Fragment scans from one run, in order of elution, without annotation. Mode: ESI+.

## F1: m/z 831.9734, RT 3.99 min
strong (>30%): 415.3174 433.3288 469.3504
medium (5-30%): 397.3061 416.3240 434.3322 451.3402 470.3555 473.3222 486.3760 491.3299 513.2848 566.3332 571.2903

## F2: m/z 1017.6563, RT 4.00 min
strong (>30%): 415.3185 416.3203 433.3293
medium (5-30%): 159.1014 379.2981 397.3094 398.3027 416.2725 417.3211 434.3311 451.3376 452.3504 469.3516 513.2798

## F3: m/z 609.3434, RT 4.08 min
strong (>30%): 397.3118 415.3195 416.3245 433.3306
medium (5-30%): 159.0981 251.1835 253.1947 254.1985 281.2270 379.3002 398.3124 415.2416 434.3344 571.2811

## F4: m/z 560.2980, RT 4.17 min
strong (>30%): 415.3194 473.3231 491.3372
medium (5-30%): 253.1925 397.3036 416.3217 432.2713 433.2682 433.3284 473.2598 474.3268 492.3373 557.2893 558.2878

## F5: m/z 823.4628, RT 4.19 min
strong (>30%): 415.3188 433.3295 434.3329
medium (5-30%): 397.3092 416.3226 417.3263 435.3360 451.3405 469.3506 495.2765 513.2865 514.2905 531.2977 549.3082

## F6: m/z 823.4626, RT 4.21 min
strong (>30%): 415.3185 433.3293
medium (5-30%): 397.3085 416.3225 434.3328 435.3360 451.3405 469.3518 495.2762 513.2874 514.2907 531.2971 549.3076
weak (<5%): 452.3445

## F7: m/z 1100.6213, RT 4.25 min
strong (>30%): 415.3192 433.3296 434.3331 469.3512
medium (5-30%): 397.3083 416.3228 451.3399 495.2763 513.2871 531.2975 937.7005 938.7039 1017.6573 1018.6614

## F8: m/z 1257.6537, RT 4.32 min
strong (>30%): 399.3245 417.3343 418.3398 433.3306 435.3444 453.3566 497.2914 629.3883
medium (5-30%): 400.3244 415.3194 498.2964 533.3132 611.3807 921.7070

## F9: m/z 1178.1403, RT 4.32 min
strong (>30%): 415.3188 417.3369 433.3306 451.3412 453.3554 469.3522 513.2869 549.3098 611.3825 627.3738 629.3914 937.6976 1017.6646 1018.6649

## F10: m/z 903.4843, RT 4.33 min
strong (>30%): 399.3252 415.3183 417.3333 418.3358 433.3290 434.3339 497.2907
medium (5-30%): 400.3284 416.3217 435.3407 451.3405 453.3547 469.3522 513.2900

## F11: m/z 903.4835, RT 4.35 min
strong (>30%): 399.3240 415.3191 417.3334 433.3315 497.2942
medium (5-30%): 400.3241 416.3223 418.3371 434.3323 435.3437 451.3405 469.3517 495.2774 513.2905

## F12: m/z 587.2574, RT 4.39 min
strong (>30%): 587.2556
medium (5-30%): 491.3339 530.3205 569.2493
weak (<5%): 397.3115 414.3197 415.3156 433.3293 473.3160 529.2082 531.3074 551.2306 570.2274 570.2606

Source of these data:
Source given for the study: animalia
MS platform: maXis
Preparation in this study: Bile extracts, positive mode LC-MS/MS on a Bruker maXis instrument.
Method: positive mode LC-MS/MS, maXis
Material: bile
Title: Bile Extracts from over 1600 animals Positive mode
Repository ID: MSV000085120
